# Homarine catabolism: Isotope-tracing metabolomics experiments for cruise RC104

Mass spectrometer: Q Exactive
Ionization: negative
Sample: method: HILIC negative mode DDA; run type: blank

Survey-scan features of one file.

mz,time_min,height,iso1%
214.0807,9.82,1.0e5,-
106.0397,9.86,1.2e6,5
83.0237,9.86,3.4e5,-
107.0350,9.86,2.1e5,-
132.0554,9.86,1.6e5,-
145.0508,9.86,1.1e5,-
92.0240,9.86,9.0e4,-
94.9237,9.88,3.4e5,-
61.0168,9.90,1.0e5,-
131.8887,9.91,3.9e5,-
136.8619,9.91,8.3e4,-
61.0008,9.98,1.1e5,-
61.0168,10.05,1.1e5,-
96.9207,10.17,8.7e4,-
132.0554,10.20,1.4e5,-
145.0506,10.20,9.5e4,-
92.9267,10.24,7.3e5,-
87.9713,10.26,1.2e5,-
96.9207,10.28,8.6e4,-
74.9388,10.33,1.2e5,-
145.0508,10.33,9.2e4,-
70.9447,10.35,6.5e5,-
72.9418,10.35,5.3e5,-
94.9237,10.35,5.1e5,-
61.0167,10.35,1.3e5,-
144.8685,10.37,2.5e5,-
61.0006,10.37,1.1e5,-
248.0511,10.41,1.2e5,15
61.0170,10.43,1.0e5,-
117.0180,10.45,1.0e5,-
148.8627,10.50,8.3e4,-
146.8656,10.52,2.3e5,-
94.9237,10.54,4.6e5,-
131.8887,10.62,6.6e5,-
94.9555,10.62,1.5e5,-
61.0008,10.62,1.1e5,-
61.9870,10.64,6.2e6,-
98.9655,10.64,5.3e6,-
61.0004,10.68,1.3e5,-
107.0350,10.71,1.7e5,-
158.9079,10.71,1.6e5,-
159.9043,10.76,3.1e5,12
126.9023,10.76,2.1e5,-
96.9684,10.78,1.4e7,1
130.8880,10.78,5.9e6,-
128.8909,10.78,5.3e6,13
132.8851,10.78,2.5e6,9
110.9247,10.78,1.1e6,13
61.0167,10.78,1.2e5,-
61.0008,10.78,1.2e5,-
61.1149,10.80,1.0e5,-
155.9100,10.82,1.9e6,11
224.8113,10.82,1.3e5,-
88.0027,10.84,1.2e5,-
206.8452,10.87,8.3e4,-
114.9190,10.89,1.4e5,14
188.8789,10.91,1.2e5,-
93.9593,10.91,8.6e4,-
168.9155,10.91,8.5e4,-
226.8085,10.93,1.1e5,24
186.8818,10.93,9.0e4,-
61.0168,10.93,8.7e4,-
94.9556,10.95,1.8e5,-
92.9586,10.97,6.4e5,-
61.0008,10.99,1.2e5,-
145.0506,11.01,8.8e4,-
106.0397,11.03,1.2e6,5
107.0350,11.03,2.8e5,4
83.0237,11.03,2.5e5,-
92.0241,11.03,1.2e5,-
182.9292,11.05,5.2e5,-
108.9361,11.05,1.8e5,-
162.8412,11.05,1.3e5,-
164.8385,11.05,1.2e5,-
61.0167,11.05,8.4e4,-
61.1151,11.05,8.2e4,-
134.8636,11.08,1.7e5,-
167.8357,11.08,1.6e5,-
160.8410,11.09,6.8e5,-
164.8351,11.09,2.1e5,-
150.9493,11.09,9.8e4,-
162.8381,11.12,6.7e5,-
132.8666,11.12,3.1e5,-
209.9483,11.12,1.4e5,9
168.8352,11.12,1.1e5,-
197.8071,11.14,3.9e5,-
195.8100,11.14,3.0e5,-
170.8323,11.14,2.0e5,-
199.8042,11.14,1.9e5,-
172.8292,11.14,1.1e5,-
129.0181,11.23,1.0e5,-
214.0809,11.23,9.6e4,-
214.0803,11.27,1.2e5,-
61.0167,11.30,8.7e4,-
128.0313,11.36,1.9e5,-
190.9740,11.38,1.6e5,-
96.9760,11.45,9.8e4,-
94.9792,11.47,2.7e6,-
115.0024,11.47,2.9e5,-
95.9788,11.47,1.3e5,-
76.9687,11.52,1.5e5,-
96.9760,11.54,8.6e4,-
134.9806,11.56,1.9e5,-
214.0809,11.56,1.2e5,-
61.0008,11.57,8.5e4,-
132.9831,11.59,6.4e5,-
165.0183,11.62,1.8e5,9
121.0282,11.62,8.3e4,-
212.0542,11.64,9.5e4,-
80.9155,11.66,3.9e5,-
78.9175,11.66,2.5e5,-
106.9424,11.66,1.2e5,-
61.0008,11.68,9.9e4,-
61.0005,11.83,1.1e5,-
107.0350,11.85,2.5e5,3
145.0508,11.85,1.0e5,-
214.0802,11.87,1.3e5,-
61.0168,11.91,9.2e4,-
132.0555,11.96,1.3e5,-
212.0941,12.00,8.1e4,-
214.0806,12.06,1.3e5,-
61.0167,12.10,1.1e5,-
106.0397,12.14,1.0e6,5
107.0350,12.14,2.6e5,-
132.0555,12.14,1.6e5,-
61.1150,12.14,9.0e4,-
109.0394,12.16,2.1e5,-
91.0288,12.16,1.3e5,7
214.0807,12.16,1.3e5,-
76.9900,12.24,3.3e5,-
61.0167,12.24,1.4e5,-
92.0240,12.30,8.2e4,-
133.9839,12.37,1.6e5,-
61.9870,12.39,1.7e6,-
214.0800,12.42,1.1e5,-
74.9924,12.45,1.9e6,-
75.9932,12.45,2.7e5,-
61.0167,12.45,1.0e5,-
107.0350,12.49,1.8e5,-
61.0006,12.59,1.2e5,-
61.0168,12.63,9.2e4,-
61.0174,12.69,1.1e5,-
117.0180,12.73,1.3e5,-
61.0007,12.75,1.1e5,-
214.0806,12.82,1.4e5,-
75.9932,12.89,2.6e5,-
61.0168,12.89,8.2e4,-
206.9516,12.98,1.3e5,-
214.0809,13.00,1.3e5,-
61.0167,13.02,1.1e5,-
61.0008,13.06,1.0e5,-
107.0350,13.10,1.9e5,-
61.0005,13.10,1.2e5,-
61.0166,13.14,1.1e5,-
214.0797,13.25,1.2e5,-
61.9870,13.29,1.3e6,-
61.0007,13.29,1.2e5,-
165.0182,13.33,1.1e5,-
103.0023,13.39,9.3e4,-
61.0004,13.42,1.2e5,-
106.0397,13.46,1.3e6,-
107.0350,13.46,3.1e5,-
133.0130,13.46,1.8e5,-
145.0507,13.46,1.1e5,-
61.0166,13.48,1.1e5,-
61.1150,13.48,9.2e4,-
214.0807,13.50,1.3e5,-
172.9758,13.56,8.2e4,-
61.9870,13.77,1.3e6,-
100.9842,13.80,1.1e5,-
61.0168,13.84,1.1e5,-
214.0805,13.90,1.4e5,12
140.9644,13.94,1.5e5,-
90.9700,13.98,2.0e6,-
148.9607,14.01,3.5e5,14
61.0005,14.01,1.2e5,-
61.0167,14.01,1.2e5,-
145.0508,14.01,9.8e4,-
214.0807,14.07,1.3e5,-
75.9932,14.11,2.4e5,-
61.0007,14.11,1.1e5,-
109.0394,14.24,2.7e5,-
215.0734,14.37,1.5e5,-
61.9870,14.40,2.9e6,-
101.0594,14.40,9.8e4,-
106.0397,14.42,1.8e6,-
61.0169,14.42,6.0e5,-
138.9364,14.42,4.7e5,-
136.9388,14.45,3.2e6,-
152.9165,14.45,9.8e5,-
118.9407,14.45,7.4e5,-
96.9407,14.45,7.4e5,-
61.0166,14.45,5.0e5,-
115.0751,14.45,1.3e5,-
61.9951,14.47,6.8e6,-
62.9960,14.47,5.2e6,-
216.8961,14.47,2.2e6,-
218.8938,14.47,2.7e5,-
96.9758,14.49,9.6e5,-
61.0006,14.49,7.1e5,-
232.8738,14.49,6.1e5,-
195.9308,14.49,2.9e5,-
96.9459,14.49,2.3e5,-
332.8373,14.49,1.9e5,-
97.0469,14.49,1.6e5,-
226.0536,14.49,1.4e5,-
96.9774,14.50,7.9e5,-
75.0074,14.50,2.2e5,-
214.0783,14.50,1.9e5,-
213.0714,14.50,1.6e5,-
96.7125,14.52,1.2e6,-
315.8645,14.52,6.2e5,-
96.9734,14.52,5.4e5,-
435.9195,14.52,5.3e5,-
100.9587,14.52,3.6e5,-
294.8902,14.52,2.3e5,-
214.0803,14.52,2.1e5,-
138.9694,14.52,1.7e5,-
196.9308,14.54,1.4e6,-
79.9560,14.54,1.3e6,-
292.8946,14.54,1.3e6,-
97.9629,14.54,9.7e5,-
137.9396,14.54,3.6e5,-
61.1153,14.54,2.8e5,-
218.8916,14.54,1.7e5,-
88.0391,14.54,1.6e5,-
81.9518,14.54,1.6e5,-
95.9509,14.54,1.6e5,-
123.6766,14.54,1.3e5,-
96.9587,14.56,6.9e8,0
194.9266,14.56,9.0e7,-
196.9224,14.56,8.3e6,-
330.8415,14.56,1.2e6,-
216.9087,14.56,1.2e6,-
176.9159,14.56,1.1e6,-
217.8970,14.56,3.1e5,-
428.8085,14.56,2.5e5,-
510.7978,14.56,1.1e5,-
97.9581,14.57,5.2e6,-
314.8640,14.57,4.1e6,-
316.8605,14.57,7.3e5,-
412.8312,14.57,6.7e5,20
96.7119,14.57,3.2e5,-
213.0741,14.57,2.6e5,-
61.0362,14.57,2.4e5,-
198.9182,14.57,2.0e5,-
316.8674,14.57,1.7e5,-
106.0397,14.58,3.8e6,-
97.2057,14.58,1.5e6,-
96.7126,14.58,1.5e6,-
96.9084,14.58,1.4e6,-
107.0349,14.58,1.3e6,-
96.9763,14.58,1.2e6,-
109.0393,14.58,1.0e6,-
61.1150,14.58,6.9e5,-
91.0288,14.58,6.4e5,-
61.0003,14.58,5.8e5,-
96.9739,14.58,5.3e5,-
132.0555,14.58,5.2e5,-
83.0237,14.58,4.5e5,-
96.9455,14.58,2.5e5,-
96.9716,14.58,2.4e5,-
198.9267,14.58,2.1e5,-
138.9347,14.58,1.7e5,-
195.9260,14.60,1.4e6,-
96.9679,14.60,1.3e6,-
96.9413,14.60,1.1e6,-
97.0094,14.60,8.3e5,-
96.9434,14.60,5.1e5,-
194.7833,14.60,1.4e5,-
97.0086,14.61,9.0e5,-
98.9653,14.61,4.9e5,-
96.9755,14.61,4.6e5,-
174.9365,14.61,2.7e5,-
194.8765,14.61,1.1e5,-
84.0077,14.63,2.4e5,-
457.8890,14.63,1.2e5,-
96.9688,14.66,7.6e5,-
218.9054,14.66,3.0e5,-
97.2062,14.69,6.7e5,-
97.0039,14.69,8.4e4,-
205.1591,14.73,1.0e5,-
103.9976,14.74,3.4e5,-
61.0361,14.78,2.1e5,-
68.0129,14.78,1.0e5,-
218.8938,14.80,1.5e5,-
65.0132,14.83,1.1e5,-
61.1149,14.88,1.7e5,-
88.9867,14.93,8.8e4,-
82.0285,14.96,9.9e4,-
194.9295,15.00,1.1e5,-
194.9298,15.10,8.1e4,-
214.0805,15.17,1.2e5,-
75.9933,15.27,2.2e5,-
214.0809,15.43,1.4e5,15
61.9870,15.45,9.7e5,-
61.0169,15.49,8.6e4,-
61.9870,15.50,1.1e6,-
61.0005,15.55,1.1e5,-
75.9933,15.59,2.5e5,6
214.0802,15.59,1.3e5,-
83.0237,15.84,5.0e5,-
92.0241,15.84,1.7e5,-
145.0508,15.84,1.5e5,6
68.0128,15.84,1.1e5,-
65.0132,15.84,1.0e5,-
131.0350,15.84,8.0e4,-
61.0167,15.87,9.1e4,-
214.0807,15.93,1.2e5,14
61.0167,16.03,1.1e5,-
116.9272,16.12,1.5e5,-
61.0005,16.12,1.1e5,-
145.0508,16.16,1.1e5,-
212.0546,16.22,1.0e5,-
212.0940,16.24,9.0e4,-
98.9655,16.31,1.1e5,-
145.0508,16.33,1.5e5,11
214.0807,16.33,1.3e5,-
91.0288,16.35,2.5e5,-
61.0006,16.37,1.1e5,-
134.0347,16.37,1.0e5,-
98.9655,16.59,9.6e4,-
61.0003,16.60,1.0e5,-
214.0806,16.64,1.2e5,11
82.0285,16.69,1.3e5,-
61.0007,16.69,1.1e5,-
131.0350,16.69,1.0e5,-
107.0431,16.69,9.8e4,-
130.0398,16.69,8.9e4,-
61.9870,16.79,9.7e5,-
61.0007,16.88,9.6e4,-
61.0167,16.94,1.2e5,-
214.0803,16.96,1.3e5,-
131.0350,17.02,8.1e4,-
214.0808,17.11,1.2e5,-
61.0007,17.15,1.2e5,-
61.1149,17.17,8.6e4,-
61.0004,17.37,1.2e5,-
98.9655,17.46,9.2e4,-
61.9870,17.48,8.8e5,-
130.0398,17.48,8.5e4,-
107.0350,17.50,4.4e5,-
136.0504,17.50,1.6e5,-
134.0347,17.50,1.1e5,-
107.0237,17.50,9.7e4,-
131.0350,17.50,8.7e4,-
83.0237,17.52,5.6e5,3
145.0508,17.52,1.8e5,-
92.0240,17.52,1.7e5,-
82.0285,17.52,1.5e5,-
65.0132,17.52,1.3e5,-
163.0615,17.52,1.1e5,-
61.0166,17.58,1.2e5,-
214.0809,17.69,1.2e5,-
76.9900,17.71,3.0e5,-
61.0006,17.71,1.1e5,-
61.0167,17.71,9.3e4,-
148.0505,17.75,1.7e5,-
122.0347,17.75,1.5e5,-
68.0128,17.75,1.5e5,-
105.0445,17.75,1.3e5,-
134.0347,17.75,1.2e5,-
108.0190,17.75,8.2e4,-
61.1149,17.79,9.4e4,-
145.0508,17.81,1.5e5,-
61.0006,17.83,1.2e5,-
214.0806,17.92,1.3e5,-
61.0167,17.99,9.5e4,-
61.0005,18.03,1.2e5,-
140.9644,18.05,1.4e5,-
61.1149,18.13,9.0e4,-
61.9870,18.15,8.4e5,-
214.0809,18.15,1.3e5,-
61.0007,18.17,1.2e5,-
61.9870,18.23,7.8e5,-
61.0004,18.26,1.2e5,-
145.0508,18.39,1.3e5,-
61.1149,18.45,8.4e4,-
214.0804,18.48,1.3e5,-
75.9932,18.50,2.5e5,6
98.9655,18.52,8.9e4,-
61.0166,18.56,9.1e4,-
61.9870,18.58,7.8e5,-
76.9900,18.67,3.2e5,-
214.0809,18.69,1.2e5,-
61.0167,18.71,9.6e4,-
61.9870,18.79,8.1e5,-
61.0006,18.82,1.2e5,-
75.9932,18.86,2.4e5,-
94.9917,18.86,2.3e5,-
122.0347,18.94,1.3e5,-
61.0165,19.05,1.0e5,-
214.0806,19.12,1.2e5,-
131.0350,19.27,9.5e4,-
62.9960,19.29,1.7e6,-
145.0508,19.29,1.7e5,-
120.0554,19.29,1.4e5,-
214.0807,19.29,1.3e5,-
61.9870,19.31,7.7e5,-
61.0004,19.31,1.2e5,-
